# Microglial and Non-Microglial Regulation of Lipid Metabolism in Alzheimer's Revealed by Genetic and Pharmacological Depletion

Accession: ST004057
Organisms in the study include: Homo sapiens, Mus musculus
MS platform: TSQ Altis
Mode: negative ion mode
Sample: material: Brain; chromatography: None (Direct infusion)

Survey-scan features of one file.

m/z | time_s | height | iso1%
985.6 | 38 | 5.2e4 | -
999.6 | 38 | 3.9e4 | -
720.1 | 39 | 1.0e5 | -
843.5 | 39 | 9.8e4 | -
631.2 | 39 | 9.6e4 | -
976.7 | 39 | 8.5e4 | -
707.4 | 39 | 7.9e4 | -
663.2 | 39 | 7.9e4 | -
706.0 | 39 | 7.7e4 | -
668.2 | 39 | 7.2e4 | -
635.3 | 39 | 6.8e4 | -
696.3 | 39 | 6.7e4 | -
951.2 | 39 | 6.4e4 | -
820.3 | 40 | 1.3e5 | -
643.2 | 40 | 1.0e5 | -
606.7 | 40 | 8.5e4 | -
927.7 | 40 | 8.0e4 | -
930.3 | 40 | 7.2e4 | -
922.2 | 40 | 6.5e4 | -
978.2 | 40 | 5.8e4 | -
962.6 | 40 | 5.0e4 | -
720.8 | 41 | 1.2e5 | -
815.1 | 41 | 9.0e4 | -
691.8 | 41 | 7.6e4 | -
706.6 | 41 | 7.6e4 | -
957.2 | 41 | 7.2e4 | -
655.6 | 41 | 7.0e4 | -
736.1 | 41 | 6.8e4 | -
680.2 | 41 | 6.6e4 | -
843.2 | 41 | 5.9e4 | -
851.8 | 41 | 5.8e4 | -
808.5 | 42 | 1.1e5 | -
816.0 | 42 | 1.0e5 | -
676.2 | 42 | 7.9e4 | -
656.5 | 42 | 7.2e4 | -
975.6 | 42 | 6.6e4 | -
623.6 | 42 | 6.6e4 | -
650.8 | 42 | 6.5e4 | -
934.4 | 42 | 6.5e4 | -
989.7 | 42 | 5.8e4 | -
761.1 | 42 | 1.1e5 | -
782.1 | 42 | 9.1e4 | -
843.9 | 42 | 8.6e4 | -
878.0 | 42 | 8.5e4 | -
908.7 | 42 | 8.2e4 | -
991.3 | 42 | 7.6e4 | -
980.8 | 42 | 6.5e4 | -
913.1 | 42 | 5.7e4 | -
952.5 | 43 | 1.9e5 | -
752.5 | 43 | 1.3e5 | 75
759.1 | 43 | 1.0e5 | -
673.2 | 43 | 1.0e5 | -
672.3 | 43 | 7.5e4 | -
959.0 | 43 | 7.3e4 | -
956.4 | 43 | 6.6e4 | -
968.3 | 43 | 5.7e4 | -
693.9 | 44 | 1.3e5 | -
673.6 | 44 | 1.1e5 | -
827.0 | 44 | 1.0e5 | -
725.0 | 44 | 1.0e5 | -
815.6 | 44 | 1.0e5 | -
633.5 | 44 | 7.6e4 | 63
896.6 | 44 | 7.5e4 | -
988.5 | 44 | 7.5e4 | -
897.4 | 44 | 7.4e4 | -
972.3 | 44 | 6.8e4 | 73
964.1 | 44 | 6.8e4 | -
873.1 | 44 | 5.9e4 | -
852.4 | 45 | 1.2e5 | -
639.5 | 45 | 9.5e4 | -
663.5 | 45 | 8.8e4 | -
920.6 | 45 | 8.6e4 | -
641.3 | 45 | 7.9e4 | -
925.1 | 45 | 6.7e4 | -
608.2 | 45 | 6.5e4 | -
615.8 | 46 | 8.4e4 | -
909.7 | 46 | 8.4e4 | -
876.0 | 46 | 7.9e4 | -
907.1 | 46 | 7.6e4 | -
715.0 | 46 | 7.5e4 | -
652.6 | 46 | 7.3e4 | -
670.3 | 46 | 6.9e4 | -
924.2 | 46 | 6.7e4 | -
721.9 | 46 | 6.5e4 | -
979.9 | 46 | 5.7e4 | -
975.8 | 46 | 5.1e4 | -
849.6 | 47 | 1.1e5 | -
783.0 | 47 | 9.7e4 | -
644.0 | 47 | 9.2e4 | -
984.7 | 47 | 7.8e4 | 83
873.8 | 47 | 7.4e4 | -
847.8 | 47 | 7.1e4 | -
632.3 | 47 | 7.1e4 | -
966.0 | 47 | 5.7e4 | -
645.6 | 47 | 8.8e4 | -
898.5 | 47 | 8.1e4 | -
867.3 | 47 | 7.5e4 | -
653.0 | 47 | 7.1e4 | -
996.7 | 47 | 6.4e4 | -
704.0 | 47 | 6.1e4 | -
